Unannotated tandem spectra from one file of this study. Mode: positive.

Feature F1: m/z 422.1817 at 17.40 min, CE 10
219.086 4
413.669 1
422.181 100

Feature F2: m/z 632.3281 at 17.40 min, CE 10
632.328 59
632.528 100
632.631 1
632.729 87

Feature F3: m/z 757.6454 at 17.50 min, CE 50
70.063 100
72.078 10
86.094 10
110.069 49
120.079 8
155.079 9
263.137 10
287.149 18
304.175 5
310.138 7

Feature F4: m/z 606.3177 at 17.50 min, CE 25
70.064 100
86.095 42
155.080 18
263.138 45
488.229 40
488.564 31
488.898 14
539.588 51
539.922 48
540.256 22

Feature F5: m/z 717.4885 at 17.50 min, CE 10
717.488 100

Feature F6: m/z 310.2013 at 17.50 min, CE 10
245.070 12
246.073 8
263.080 10
264.083 7
268.086 5
268.953 3
269.089 6
286.096 2
287.099 3
310.201 100

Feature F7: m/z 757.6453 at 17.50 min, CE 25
70.063 34
110.069 16
263.137 96
264.141 14
527.740 32
528.241 18
577.274 54
577.776 35
706.411 15
757.645 100

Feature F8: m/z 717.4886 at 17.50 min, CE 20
717.488 100

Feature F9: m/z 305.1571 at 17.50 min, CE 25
253.880 1
305.157 100

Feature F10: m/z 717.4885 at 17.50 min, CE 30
70.065 1
717.488 100

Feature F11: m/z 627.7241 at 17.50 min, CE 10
173.092 2
201.087 3
340.139 1
368.650 2
624.521 1
627.724 100

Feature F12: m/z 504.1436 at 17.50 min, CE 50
118.064 63
195.091 42
198.037 17
207.091 59
219.091 52
221.107 52
262.133 59
280.144 100
285.069 14
328.111 25

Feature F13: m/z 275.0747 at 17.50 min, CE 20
110.034 5
196.112 7
206.032 4
210.951 14
211.076 99
212.080 5
228.961 11
250.939 3
252.873 5
275.074 100

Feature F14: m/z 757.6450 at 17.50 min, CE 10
757.644 60
757.895 100

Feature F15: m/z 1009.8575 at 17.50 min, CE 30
70.062 28
110.068 100
235.117 20
263.137 96
264.140 14
287.148 47
301.127 13
304.174 31
382.185 29
400.196 28

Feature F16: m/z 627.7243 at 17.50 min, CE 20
86.097 12
102.055 16
155.082 17
173.092 96
174.096 7
201.087 100
202.091 9
368.650 8
421.187 11
627.724 22

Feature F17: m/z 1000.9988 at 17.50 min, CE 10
72.076 4
74.092 14
100.107 4
120.061 32
178.227 5
219.131 5
1001.006 100

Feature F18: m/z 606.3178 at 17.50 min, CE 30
70.063 100
86.094 33
110.069 19
127.085 8
155.079 15
213.085 12
263.138 46
287.149 7
488.229 14
488.563 12

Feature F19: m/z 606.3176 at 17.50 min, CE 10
86.094 5
471.276 9
488.229 6
488.563 5
522.634 5
539.587 44
539.922 39
540.256 18
540.590 5
606.317 100

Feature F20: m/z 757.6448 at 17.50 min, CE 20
70.063 2
184.071 2
263.137 18
421.699 2
527.740 6
528.241 4
577.274 25
577.775 16
578.276 6
757.645 100

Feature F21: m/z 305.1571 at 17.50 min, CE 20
305.157 100
305.246 1

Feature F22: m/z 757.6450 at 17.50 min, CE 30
70.065 99
72.080 22
86.096 6
110.071 51
263.139 100
264.142 15
287.150 11
304.176 8
310.139 8
464.214 6

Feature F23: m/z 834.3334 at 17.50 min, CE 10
74.059 13
84.044 13
120.065 70
136.075 17
831.665 16
831.832 20
831.999 17
832.165 16
832.331 11
834.335 100

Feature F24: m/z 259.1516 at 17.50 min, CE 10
259.152 100

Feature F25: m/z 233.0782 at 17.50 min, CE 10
210.951 2
228.961 1
233.078 100

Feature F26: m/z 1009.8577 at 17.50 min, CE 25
70.062 14
110.068 62
136.073 16
263.137 100
287.148 26
304.174 30
382.185 21
400.196 40
922.814 19
1009.857 42

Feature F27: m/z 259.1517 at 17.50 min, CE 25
259.151 100

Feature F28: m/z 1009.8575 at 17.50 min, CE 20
110.067 7
136.072 9
263.136 47
287.147 8
304.174 13
400.195 21
922.814 20
923.147 14
923.480 8
1009.860 100

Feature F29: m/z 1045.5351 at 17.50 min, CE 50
70.065 81
84.045 57
84.081 56
86.097 99
101.071 26
102.055 38
110.072 100
129.102 47
173.092 45
201.087 39

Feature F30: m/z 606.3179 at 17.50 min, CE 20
70.063 43
86.094 27
263.137 13
488.229 32
488.563 27
488.898 14
539.587 100
539.922 92
540.256 44
540.590 16

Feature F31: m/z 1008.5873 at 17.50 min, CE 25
72.081 34
74.060 15
84.045 35
88.039 18
101.071 18
120.065 37
133.061 24
136.076 100
219.134 10
244.093 15

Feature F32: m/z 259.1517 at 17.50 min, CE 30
172.943 1
185.115 1
190.953 2
225.886 1
259.152 100

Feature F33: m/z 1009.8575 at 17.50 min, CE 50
70.062 79
72.077 8
83.057 8
86.093 10
110.068 100
120.077 14
136.072 10
155.078 17
287.147 29
310.137 12

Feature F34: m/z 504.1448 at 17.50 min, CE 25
70.065 3
262.134 2
310.102 3
328.112 100
329.115 13
504.144 6

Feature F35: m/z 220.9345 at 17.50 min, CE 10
90.977 100
133.086 9
134.012 8
137.988 46
139.018 23
157.028 39
175.028 10
176.972 10
198.001 38
220.935 10

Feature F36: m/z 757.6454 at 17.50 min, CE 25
70.065 45
72.080 15
110.071 21
263.139 100
264.142 14
287.150 4
304.177 5
464.213 5
527.741 5
577.275 6

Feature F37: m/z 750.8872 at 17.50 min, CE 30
70.065 31
84.080 18
110.071 20
116.070 100
120.080 32
129.102 41
186.123 25
203.102 32
333.166 10
351.177 11

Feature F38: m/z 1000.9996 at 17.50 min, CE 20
72.080 10
74.060 8
84.044 33
101.070 22
120.065 31
133.060 16
136.075 100
137.078 8
223.107 8
244.092 16

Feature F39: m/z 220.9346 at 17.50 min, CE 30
56.965 43
90.977 78
114.972 100
116.002 63
134.013 87
174.985 75
196.076 60
198.001 40
219.092 45

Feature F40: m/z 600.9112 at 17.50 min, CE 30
60.044 10
70.065 42
84.081 12
86.096 8
110.071 10
116.071 100
120.081 32
129.102 31
186.124 14
207.113 8

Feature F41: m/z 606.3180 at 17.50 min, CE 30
70.065 100
86.096 25
110.071 21
127.086 8
155.081 14
213.087 13
263.139 45
264.142 6
287.150 9
304.176 6

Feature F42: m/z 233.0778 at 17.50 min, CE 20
84.960 1
120.081 1
209.049 1
210.951 4
215.066 2
215.089 1
223.092 1
227.059 2
228.961 1
233.077 100

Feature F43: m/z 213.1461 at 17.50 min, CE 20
84.960 37
89.060 16
131.930 23
143.997 24
149.940 77
149.961 21
166.987 18
172.977 19
173.001 31
213.146 100

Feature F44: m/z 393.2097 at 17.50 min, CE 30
64.976 1
80.947 2
90.976 1
135.002 1
149.022 1
150.026 1
292.835 1
310.845 2
322.253 1
393.209 100

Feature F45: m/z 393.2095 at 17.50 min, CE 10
324.893 1
329.021 1
347.032 1
393.210 100

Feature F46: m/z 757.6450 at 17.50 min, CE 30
70.063 77
72.079 19
110.069 42
263.137 100
264.141 15
527.740 16
528.241 11
577.274 14
706.411 13
706.913 10

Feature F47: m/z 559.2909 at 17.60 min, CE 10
102.055 10
104.053 22
133.032 6
150.058 100
151.062 5
261.090 12
279.101 12
555.890 6
556.090 4
559.290 7

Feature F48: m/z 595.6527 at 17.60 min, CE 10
120.081 1
233.164 5
261.159 10
262.163 1
589.649 3
589.983 2
590.316 1
595.652 100

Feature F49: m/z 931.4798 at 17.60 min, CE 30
70.065 80
86.097 47
101.071 38
102.055 32
150.059 57
183.149 63
187.072 35
211.144 31
215.139 72
261.091 100

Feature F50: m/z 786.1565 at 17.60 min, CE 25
70.063 38
110.069 15
263.138 100
264.141 13
527.740 33
528.242 19
577.274 49
577.776 32
763.433 13
786.156 85

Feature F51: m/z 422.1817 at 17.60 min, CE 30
86.096 74
130.064 13
132.080 38
159.091 100
170.059 94
357.126 33
366.141 16
413.668 56
414.170 21
422.182 20

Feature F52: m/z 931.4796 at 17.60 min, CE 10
931.479 63
931.813 100

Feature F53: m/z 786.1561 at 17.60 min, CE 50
70.064 100
72.079 9
86.095 11
110.070 49
120.079 8
155.080 8
184.072 6
234.122 7
263.138 9
310.138 6

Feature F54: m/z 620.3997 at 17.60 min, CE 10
620.399 100

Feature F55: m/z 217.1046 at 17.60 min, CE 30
84.081 1
96.961 2
114.971 10
126.091 3
132.982 2
135.945 1
176.972 4
198.113 4
200.128 3
217.105 100

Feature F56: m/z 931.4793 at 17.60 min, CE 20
261.091 12
279.101 7
645.849 7
675.301 9
881.795 6
882.130 9
882.464 6
925.810 8
926.143 7
931.479 100

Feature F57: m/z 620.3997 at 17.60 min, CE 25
620.399 100

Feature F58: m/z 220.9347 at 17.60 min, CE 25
90.977 100
114.972 73
116.002 42
134.012 57
174.985 46
198.001 37

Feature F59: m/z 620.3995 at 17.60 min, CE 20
620.399 100

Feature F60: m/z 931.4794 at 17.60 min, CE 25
70.066 34
150.059 49
183.150 27
215.139 39
261.091 100
279.101 41
645.849 37
675.302 42
882.130 33
931.479 89

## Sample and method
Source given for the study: Homo sapiens
Study: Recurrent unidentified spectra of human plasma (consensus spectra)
